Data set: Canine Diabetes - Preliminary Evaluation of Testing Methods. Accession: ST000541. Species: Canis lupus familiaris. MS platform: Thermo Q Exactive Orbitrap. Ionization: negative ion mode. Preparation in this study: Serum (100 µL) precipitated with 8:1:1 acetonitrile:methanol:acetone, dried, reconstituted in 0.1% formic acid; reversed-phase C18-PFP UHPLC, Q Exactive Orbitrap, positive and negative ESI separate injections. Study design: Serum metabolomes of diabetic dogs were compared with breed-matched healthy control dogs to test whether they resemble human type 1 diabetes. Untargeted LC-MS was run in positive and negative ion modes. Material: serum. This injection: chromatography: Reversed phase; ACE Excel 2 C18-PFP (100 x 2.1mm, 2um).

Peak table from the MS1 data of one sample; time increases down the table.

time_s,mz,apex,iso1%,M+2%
245,89.0098,2.4e5,-,-
245,188.7146,1.5e5,-,-
245,88.8992,1.2e5,-,-
247,188.9134,2.6e5,-,-
247,189.0542,2.1e5,-,-
247,84.9902,1.4e5,-,-
247,89.0754,1.1e5,-,-
247,189.2584,1.1e5,-,-
249,260.0231,3.1e5,13,-
250,89.0753,1.2e5,-,-
252,188.0928,1.9e5,-,-
252,278.9802,9.6e4,-,-
252,298.9166,3.0e5,14,-
252,89.0749,1.1e5,-,-
253,88.8994,9.7e4,-,-
256,89.0097,2.4e5,-,-
256,79.9565,9.5e4,-,-
256,115.0400,3.0e5,-,-
257,142.0509,1.4e5,-,-
259,89.0749,1.0e5,-,-
259,89.0764,9.0e4,-,-
259,89.0111,1.6e5,-,-
261,128.0354,2.1e5,4,-
262,146.9466,1.5e5,-,-
262,89.0754,9.2e4,-,-
263,186.9648,2.1e5,-,-
264,92.0066,1.6e5,-,-
265,88.8993,1.1e5,-,-
266,172.9404,2.8e5,-,-
266,89.0751,1.4e5,-,-
269,100.9879,1.6e5,-,-
275,88.8990,1.5e5,-,-
275,89.0750,2.1e5,-,-
276,89.0770,1.0e5,-,-
277,228.9599,4.1e5,-,-
277,307.9289,9.9e4,-,-
278,160.8420,3.5e5,-,-
278,88.9654,2.4e5,-,-
279,89.0101,2.2e5,-,-
279,100.9878,1.9e5,-,-
279,164.8360,1.1e5,-,-
280,232.9744,2.7e5,-,-
280,132.9950,1.3e5,-,-
280,89.0750,1.9e5,-,-
280,382.0988,7.4e5,15,-
280,178.9577,9.4e4,-,-
281,89.0767,1.1e5,-,-
281,131.0349,2.8e5,8,-
282,144.1030,9.8e4,-,-
284,88.8992,1.5e5,-,-
284,162.8390,3.2e5,-,-
284,89.0746,1.7e5,-,-
284,89.0768,9.2e4,-,-
290,89.0750,1.8e5,-,-
290,88.8991,1.5e5,-,-
291,88.9008,9.4e4,-,-
294,117.0556,4.1e5,-,-
294,89.0751,1.1e5,-,-
295,240.9278,1.4e5,-,-
297,232.0283,1.3e5,-,-
302,202.9414,2.4e5,-,-
303,89.0751,1.8e5,-,-
304,88.8991,1.4e5,-,-
304,84.9903,1.8e5,-,-
305,262.9355,5.1e5,-,-
305,196.9206,1.1e5,-,-
306,216.9299,1.6e5,-,-
308,222.9470,9.5e4,-,-
308,89.0097,2.5e5,-,-
309,89.0767,1.5e5,-,-
309,88.9013,1.3e5,-,-
309,89.0748,2.0e5,-,-
310,88.8990,1.7e5,-,-
310,128.9805,1.0e5,-,-
311,292.1038,2.3e5,-,-
311,88.9655,2.4e5,-,-
312,240.9105,9.5e4,-,-
314,89.0748,1.6e5,-,-
314,218.9458,5.3e5,-,-
315,88.8993,1.2e5,-,-
315,88.9659,2.3e5,-,-
319,89.0752,1.8e5,-,-
319,88.9652,2.3e5,-,-
319,88.8989,1.3e5,-,-
320,235.0821,1.2e5,-,-
322,88.9009,9.7e4,-,-
324,88.9655,2.5e5,-,-
325,92.0066,1.8e5,-,-
325,100.9879,1.7e5,-,-
327,89.0112,1.6e5,-,-
327,312.9424,3.2e5,-,-
327,418.9028,2.2e5,-,-
327,89.0749,1.5e5,-,-
327,150.9627,1.0e5,-,-
328,88.8994,1.4e5,-,-
328,89.0096,2.5e5,-,-
331,88.8991,9.1e4,-,-
332,89.0749,1.3e5,-,-
332,88.9011,9.2e4,-,-
332,134.9938,3.1e5,-,-
